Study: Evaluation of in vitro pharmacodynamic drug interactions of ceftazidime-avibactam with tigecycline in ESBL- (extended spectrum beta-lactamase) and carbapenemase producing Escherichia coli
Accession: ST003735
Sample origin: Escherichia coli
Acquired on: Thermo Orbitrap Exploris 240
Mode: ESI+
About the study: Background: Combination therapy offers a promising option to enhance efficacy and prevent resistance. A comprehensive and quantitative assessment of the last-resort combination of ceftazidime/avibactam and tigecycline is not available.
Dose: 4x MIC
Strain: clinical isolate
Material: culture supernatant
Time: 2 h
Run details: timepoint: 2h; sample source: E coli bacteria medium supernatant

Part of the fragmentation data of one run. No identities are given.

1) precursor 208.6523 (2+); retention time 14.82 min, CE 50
69.070 9
70.065 63
84.044 10
84.081 100
86.096 16
93.585 9
129.102 10
175.119 12
181.097 10
228.425 87

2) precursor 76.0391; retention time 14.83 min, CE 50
59.068 100

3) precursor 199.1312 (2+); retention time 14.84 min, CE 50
69.070 17
70.029 19
75.264 14
84.081 74
86.096 53
110.071 31
139.591 15
203.206 15
228.411 100
230.286 15

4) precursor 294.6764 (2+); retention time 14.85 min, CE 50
70.065 10
79.820 4
84.081 55
86.097 14
124.994 5
129.102 9
130.086 9
135.717 5
197.103 14
228.417 100

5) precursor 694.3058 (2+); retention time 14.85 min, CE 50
160.278 11
228.403 100
228.436 67
328.543 10
422.247 10

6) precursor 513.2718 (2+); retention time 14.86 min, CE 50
129.102 100
228.404 85
228.435 54
408.958 23
547.952 21
611.206 20
905.907 25

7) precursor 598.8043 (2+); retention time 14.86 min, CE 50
169.368 13
228.418 100
248.800 12
513.724 11
598.811 14

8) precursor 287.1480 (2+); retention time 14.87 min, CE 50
70.065 85
74.060 41
84.081 38
93.045 20
110.071 100
116.035 26
120.081 69
145.061 31
185.104 35
228.424 47

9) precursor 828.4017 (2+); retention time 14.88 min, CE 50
156.833 7
171.077 17
228.418 100
266.155 8
325.899 8
388.221 14
828.402 15
1240.588 10

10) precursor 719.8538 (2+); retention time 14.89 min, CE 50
171.077 21
175.119 14
228.408 18
228.435 8
492.722 8
541.256 16
626.288 15
634.798 35
719.853 100
1273.959 7

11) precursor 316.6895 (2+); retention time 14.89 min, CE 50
70.065 30
74.060 14
84.081 100
86.097 10
121.278 7
129.102 17
130.086 17
228.413 19
241.130 24
258.156 10

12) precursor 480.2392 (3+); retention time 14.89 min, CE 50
171.076 49
228.424 100
274.744 47
293.018 52
337.540 63
395.264 46
501.241 85
549.769 65
786.751 53
937.942 50

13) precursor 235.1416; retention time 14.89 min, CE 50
56.049 4
84.081 100
85.084 95
110.071 4
129.102 3
130.106 5
131.089 3
218.121 3

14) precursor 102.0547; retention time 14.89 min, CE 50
56.049 100
84.044 10
84.081 41
85.065 12
102.055 8

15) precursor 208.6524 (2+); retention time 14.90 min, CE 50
60.056 8
70.065 55
84.081 100
86.096 19
103.997 7
129.102 6
175.119 12
181.097 9
228.422 21
288.206 8

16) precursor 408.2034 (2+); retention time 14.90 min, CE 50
129.102 24
174.385 22
228.420 100
260.841 22
364.167 21
447.796 22
477.896 23
488.342 26

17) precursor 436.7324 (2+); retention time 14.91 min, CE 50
99.697 6
129.102 23
134.445 7
175.119 8
228.417 100
331.208 13
372.703 8
446.238 9
631.347 9

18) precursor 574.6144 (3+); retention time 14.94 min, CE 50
159.715 16
204.917 17
228.411 100
282.942 15
667.299 17
724.511 19
768.384 24
812.887 25
924.210 16

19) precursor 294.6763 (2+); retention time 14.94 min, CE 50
77.758 16
84.081 100
86.096 26
146.539 17
198.617 15
228.406 66
228.436 26
302.575 17

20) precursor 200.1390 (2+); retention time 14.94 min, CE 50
61.411 9
70.065 10
84.081 47
87.036 10
97.390 9
99.055 21
183.113 16
228.424 100
269.858 9
319.560 9

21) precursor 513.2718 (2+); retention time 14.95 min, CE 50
127.086 29
129.103 100
147.112 29
150.777 23
199.874 23
228.430 43
253.730 21
281.707 24
597.332 28

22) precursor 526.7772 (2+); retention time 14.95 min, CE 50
110.071 9
149.645 7
228.408 100
228.441 23
282.064 7
336.074 6
511.316 6
526.776 10
745.687 7

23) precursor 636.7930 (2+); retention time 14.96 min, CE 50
147.076 14
171.078 17
178.986 13
228.418 100
313.083 13
472.785 14

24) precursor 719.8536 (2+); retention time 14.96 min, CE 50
171.077 20
179.609 11
228.403 53
228.435 36
446.635 10
541.259 21
634.804 35
635.307 15
719.852 100
1336.721 12

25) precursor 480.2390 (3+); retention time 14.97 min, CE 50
160.313 9
165.444 9
228.394 12
228.425 100
448.102 9
464.009 9
501.240 10

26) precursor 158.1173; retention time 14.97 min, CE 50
76.046 17
112.086 23
112.112 100
116.865 15
158.118 53

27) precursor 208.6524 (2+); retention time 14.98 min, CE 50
52.333 9
52.336 8
67.312 8
70.065 43
84.044 11
84.081 11
181.097 14
214.074 8
228.417 100
313.908 8

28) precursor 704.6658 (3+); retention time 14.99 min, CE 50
212.698 65
228.412 100
683.673 85
1084.236 72

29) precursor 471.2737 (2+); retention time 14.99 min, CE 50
107.448 13
110.071 27
129.101 13
173.129 23
194.525 11
199.393 11
228.405 100
228.437 36
483.016 12
638.810 12

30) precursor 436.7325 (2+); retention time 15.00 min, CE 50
129.102 83
158.093 21
175.119 41
228.408 100
259.330 17
331.211 45
372.706 16
446.240 18
782.056 17

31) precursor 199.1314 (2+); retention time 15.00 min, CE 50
69.070 31
70.065 16
72.081 21
84.080 64
86.096 100
110.071 85
129.102 16
156.077 47
228.426 77
311.343 15

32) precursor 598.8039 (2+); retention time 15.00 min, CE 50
212.629 21
228.365 29
228.424 100
346.634 19
380.284 19
435.146 19
638.632 20

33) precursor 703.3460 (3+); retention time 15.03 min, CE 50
228.418 100
371.464 14
440.304 15
703.350 23

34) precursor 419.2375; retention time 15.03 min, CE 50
57.055 48
67.923 54
178.058 99
282.179 100
419.241 59

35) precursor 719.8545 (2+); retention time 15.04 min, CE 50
228.428 100
228.864 17
269.288 16
441.936 17
588.929 23
719.859 36
1134.511 19

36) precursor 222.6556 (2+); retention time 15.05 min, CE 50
55.632 8
70.065 26
77.472 10
92.831 9
153.803 9
228.398 41
228.430 100
291.628 10
347.434 9
435.972 10

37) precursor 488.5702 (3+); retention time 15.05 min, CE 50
228.401 75
228.433 100
403.920 21
536.224 23
582.544 23

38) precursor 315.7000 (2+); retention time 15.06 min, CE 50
70.065 9
72.081 28
84.081 100
85.084 8
93.251 7
109.025 7
201.124 10
228.411 80
484.288 7
502.298 13

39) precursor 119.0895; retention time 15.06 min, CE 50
41.345 28
43.272 31
48.074 29
56.895 34
73.084 100

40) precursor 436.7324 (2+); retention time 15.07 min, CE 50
101.071 33
129.102 100
175.119 25
204.357 20
228.412 73
331.206 24
346.767 21
372.705 32
446.236 27
728.413 20

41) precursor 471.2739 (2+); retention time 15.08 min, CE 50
99.788 10
107.968 11
110.072 16
115.356 13
129.102 13
173.130 12
198.259 12
228.426 100
665.635 13

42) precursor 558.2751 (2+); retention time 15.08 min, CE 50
129.102 12
228.418 100
350.124 8
959.844 8

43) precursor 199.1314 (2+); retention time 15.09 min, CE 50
58.253 17
68.119 18
72.179 20
86.096 57
93.753 18
109.609 16
110.072 36
156.078 21
228.418 100
324.524 16

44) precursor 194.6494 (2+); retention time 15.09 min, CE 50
70.065 15
70.591 11
75.915 12
84.081 100
86.097 27
98.060 11
105.348 11
130.086 14
228.417 87
283.331 14

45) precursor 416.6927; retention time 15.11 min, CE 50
50.372 6
61.884 6
66.136 6
70.065 19
84.081 14
106.339 6
129.102 9
219.318 6
228.412 100

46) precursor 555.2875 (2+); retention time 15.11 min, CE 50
119.908 16
228.414 100
358.502 19
620.032 22
647.598 20

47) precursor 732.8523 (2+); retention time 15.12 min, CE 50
196.158 16
228.412 100
498.259 16
559.077 18
582.805 20
596.309 16
628.190 15
732.853 68

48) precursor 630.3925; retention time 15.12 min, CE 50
70.065 61
84.081 100
199.787 25
513.153 25
630.391 37

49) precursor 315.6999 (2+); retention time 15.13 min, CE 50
70.065 16
72.081 30
84.081 100
134.787 7
135.436 6
201.123 13
228.418 64
255.857 6
373.258 8
502.296 10

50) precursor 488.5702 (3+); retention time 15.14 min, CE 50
164.525 14
197.100 14
206.472 16
226.076 14
228.407 100
330.504 14
603.464 14
1124.939 17

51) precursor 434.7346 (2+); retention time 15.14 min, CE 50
101.682 7
119.365 7
149.515 8
203.277 6
228.405 100
228.437 40
335.098 7

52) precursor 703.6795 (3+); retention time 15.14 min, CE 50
162.748 9
228.417 100
340.781 8
342.002 8

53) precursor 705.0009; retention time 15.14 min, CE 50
81.527 19
86.060 25
103.852 19
129.406 23
171.345 22
211.740 18
228.380 39
228.428 100
228.492 21
262.045 20

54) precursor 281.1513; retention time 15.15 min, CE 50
104.071 43
134.081 100
136.076 40
219.783 33

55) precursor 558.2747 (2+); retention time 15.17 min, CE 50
129.102 25
192.817 13
228.417 100
242.235 10
671.073 11
744.398 12

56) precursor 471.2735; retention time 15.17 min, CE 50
51.950 40
52.924 38
70.065 96
84.081 100
110.072 68
129.102 73
140.980 35
316.789 47

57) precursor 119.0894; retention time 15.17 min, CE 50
73.084 100
73.511 39
103.054 49
106.073 44

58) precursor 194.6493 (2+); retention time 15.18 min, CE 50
70.065 8
84.081 100
86.096 46
118.001 5
126.894 5
129.103 13
130.087 9
228.427 29

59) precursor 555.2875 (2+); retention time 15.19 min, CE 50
119.342 17
127.086 20
129.103 23
138.422 21
224.249 21
228.407 100
301.187 21
504.598 20
555.284 38
641.301 28

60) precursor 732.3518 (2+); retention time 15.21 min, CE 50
171.078 19
228.418 82
500.593 11
539.956 10
582.299 45
674.849 12
732.348 100
741.424 10
950.479 20
984.542 11
